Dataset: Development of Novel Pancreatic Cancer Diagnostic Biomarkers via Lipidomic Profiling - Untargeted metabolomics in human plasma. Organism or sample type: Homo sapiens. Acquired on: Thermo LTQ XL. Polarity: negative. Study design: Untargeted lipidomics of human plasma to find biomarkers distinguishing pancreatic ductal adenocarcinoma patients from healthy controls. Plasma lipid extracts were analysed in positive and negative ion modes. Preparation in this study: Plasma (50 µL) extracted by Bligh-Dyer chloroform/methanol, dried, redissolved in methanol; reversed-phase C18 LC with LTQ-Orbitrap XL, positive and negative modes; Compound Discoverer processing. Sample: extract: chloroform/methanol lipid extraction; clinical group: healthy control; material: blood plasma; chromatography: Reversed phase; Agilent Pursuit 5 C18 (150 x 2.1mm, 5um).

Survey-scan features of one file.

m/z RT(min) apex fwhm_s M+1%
441.393 4.79 4.9e5 4 30
493.333 4.79 1.6e5 7 -
593.476 4.79 8.9e4 7 -
521.401 4.79 6.1e4 4 -
365.207 4.79 7.6e4 4 -
255.232 4.80 1.4e5 4 -
327.289 4.81 1.5e5 7 -
447.346 4.82 1.1e5 9 -
112.985 4.83 1.5e6 12 -
248.959 4.83 4.7e5 12 -
180.972 4.83 4.1e5 11 -
316.946 4.83 2.3e5 12 -
384.933 4.83 8.3e4 13 -
409.367 4.86 1.4e5 5 -
281.247 4.87 7.3e5 4 18
421.367 4.87 1.6e5 5 -
327.253 4.87 1.3e5 3 -
391.223 4.87 6.5e4 4 -
595.492 4.88 8.2e4 6 -
449.361 4.88 7.7e4 10 -
425.362 4.89 1.8e5 4 -
397.367 4.90 3.8e5 4 26
344.279 4.91 1.2e5 6 -
334.250 4.92 2.0e5 4 -
393.276 4.92 1.5e5 11 -
102.957 4.92 7.6e4 10 -
130.944 4.92 6.7e4 23 -
394.271 4.93 6.9e4 3 -
404.300 4.96 4.8e4 3 -
377.292 5.01 1.5e5 6 -
387.321 5.01 7.7e4 6 -
379.290 5.02 4.4e4 4 -
299.233 5.03 6.6e4 4 -
346.175 5.04 9.2e5 5 18
564.341 5.04 5.8e5 5 37
857.513 5.05 1.2e5 5 51
465.302 5.08 3.9e4 8 -
833.514 5.10 1.6e5 6 44
883.530 5.12 3.2e4 5 -
411.382 5.13 1.2e5 4 27
859.529 5.15 4.7e4 7 53
157.011 5.20 2.5e4 7 -
218.971 5.21 1.9e4 4 -
154.974 5.22 3.4e4 8 -
430.352 5.23 4.1e4 4 -
818.550 5.24 4.8e4 6 49
491.338 5.27 1.0e5 5 32
283.263 5.33 2.2e5 4 18
411.382 5.33 1.1e5 4 -
329.268 5.33 6.1e4 2 -
835.529 5.34 1.1e5 6 46
393.238 5.34 8.9e4 5 -
425.398 5.34 4.6e4 4 -
367.239 5.35 1.6e5 5 -
370.277 5.36 1.6e5 5 -
293.174 5.36 4.6e4 5 -
343.993 5.37 1.2e5 24 -
353.304 5.37 5.5e4 2 -
100.933 5.38 1.2e5 14 -
139.007 5.38 8.1e4 13 -
372.302 5.38 5.4e4 2 -
885.544 5.42 7.7e5 7 51
465.302 5.43 6.6e4 9 -
191.019 5.44 1.4e5 6 -
764.519 5.44 6.5e4 5 -
861.546 5.47 2.8e5 8 50
158.975 5.49 9.5e4 5 -
293.174 5.49 6.2e4 6 -
162.982 5.49 6.1e4 106 -
130.944 5.52 1.5e5 14 -
91.004 5.52 9.6e4 14 -
327.263 5.56 1.5e5 5 22
888.564 5.62 2.4e4 8 -
887.559 5.66 4.2e4 9 -
846.582 5.71 1.6e4 5 -
293.174 5.80 1.8e4 7 -
218.971 5.80 1.5e4 6 -
139.006 5.83 1.5e4 13 -
863.561 5.84 4.1e4 10 55
446.374 5.90 2.2e4 9 -
112.985 5.92 5.9e5 39 -
180.972 5.92 1.2e5 29 -
238.930 5.92 2.8e4 21 -
157.011 5.92 1.9e4 31 -
102.957 5.95 4.7e4 15 -
248.959 5.96 1.5e5 25 -
306.918 5.96 1.8e4 6 -
316.946 5.97 7.0e4 15 -
729.611 5.97 4.2e4 7 50
719.582 5.97 2.1e4 3 -
384.933 5.98 2.5e4 11 -
787.518 6.04 1.9e4 5 -
719.530 6.06 1.8e5 7 39
653.580 6.12 5.1e4 7 43
745.546 6.18 1.6e5 8 42
128.975 6.19 1.6e4 5 -
735.517 6.19 1.3e4 6 -
813.533 6.21 1.6e4 8 -
554.476 6.23 2.6e4 5 -
102.957 6.27 1.8e4 16 -
248.959 6.30 8.0e4 8 -
798.524 6.30 1.7e4 5 -
180.972 6.31 7.4e4 18 -
316.946 6.31 2.9e4 8 -
906.610 6.34 1.3e4 4 -
580.491 6.36 2.1e4 6 -
733.545 6.40 5.5e4 7 44
774.524 6.42 5.8e4 8 46
250.144 6.44 1.8e4 47 -
218.971 6.44 1.6e4 38 -
157.011 6.46 1.7e4 18 -
744.559 6.50 3.1e4 5 -
800.539 6.51 2.9e4 6 46
850.555 6.54 1.8e4 7 -
110.984 6.56 2.5e4 19 -
824.539 6.58 6.6e4 7 48
154.974 6.59 7.0e4 41 -
128.974 6.59 2.1e4 15 -
89.024 6.59 8.7e3 7 -
139.006 6.63 7.4e3 16 -
826.555 6.66 5.6e4 6 52
747.561 6.75 1.8e5 8 42
737.532 6.75 9.0e3 7 -
179.055 6.80 9.3e3 11 -
213.981 6.83 5.5e3 9 -
850.556 6.86 4.8e4 8 54
773.576 6.93 2.2e4 7 39
776.540 6.93 1.1e4 4 -
102.975 6.99 2.8e4 28 -
826.555 7.01 7.1e4 8 48
582.507 7.01 1.8e4 8 -
213.982 7.02 5.1e3 14 -
802.555 7.18 8.0e4 15 47
828.571 7.31 5.4e4 20 47
810.561 7.37 1.3e4 5 -
852.571 7.37 1.3e4 5 -
722.508 7.46 2.8e5 4 40
496.325 7.46 2.3e4 6 -
748.524 7.55 3.9e5 5 46
130.944 7.55 2.2e4 7 -
112.985 7.56 2.4e6 7 2
698.508 7.56 1.8e5 5 41
140.994 7.56 1.4e5 6 -
495.322 7.56 1.1e5 6 -
180.972 7.56 8.8e4 6 -
469.322 7.56 5.3e4 6 -
343.993 7.56 4.7e4 10 -
581.522 7.56 3.8e4 5 -
157.011 7.57 3.1e4 2 -
154.974 7.58 1.7e5 8 -
110.984 7.59 4.5e4 8 -
786.561 7.60 2.7e4 6 -
218.971 7.62 3.1e4 2 -
102.975 7.62 2.9e4 4 -
812.577 7.64 3.0e4 6 -
775.592 7.70 6.5e4 7 45
838.592 7.70 1.2e4 5 -
158.978 7.72 1.7e4 11 -
778.556 7.76 2.1e4 7 47
878.585 7.77 1.1e4 6 -
804.572 7.87 9.6e4 12 45
854.587 8.01 5.0e4 9 50
766.535 8.05 1.2e4 7 -
128.974 8.14 5.8e4 27 -
102.975 8.14 3.8e4 11 -
742.535 8.20 5.8e3 6 -
830.586 8.27 8.9e4 20 47
213.981 8.27 5.1e3 10 -
774.540 8.32 8.9e3 5 -
158.978 8.34 1.3e4 14 -
172.966 8.37 8.7e3 10 -
248.959 8.42 3.4e4 8 -
788.577 8.42 1.4e4 7 -
102.957 8.42 9.7e3 6 -
750.540 8.50 4.5e4 10 44
764.576 8.55 7.6e3 5 -
856.603 8.59 4.7e4 13 55
790.592 8.63 1.6e4 13 -
218.971 8.65 2.3e4 32 -
250.144 8.65 1.7e4 100 -
172.966 8.65 1.2e4 6 -
726.540 8.73 3.7e4 8 42
343.993 8.73 1.9e4 47 -
180.972 8.75 7.7e4 17 -
316.946 8.75 2.5e4 12 -
102.957 8.75 1.7e4 14 -
112.985 8.79 3.9e5 31 -
248.959 8.79 6.9e4 14 -
158.978 8.79 2.5e4 19 -
814.592 8.79 1.1e4 4 -
172.966 8.79 9.9e3 18 -
157.011 8.80 1.2e4 12 -
840.608 8.82 1.9e4 8 -
803.624 8.93 7.3e4 11 48
806.587 9.03 1.1e4 6 -
832.602 9.07 4.2e4 17 48
829.639 9.11 3.7e4 25 47
102.975 9.16 1.1e4 4 -
232.987 9.22 9.7e3 10 -
855.655 9.29 5.8e4 17 55
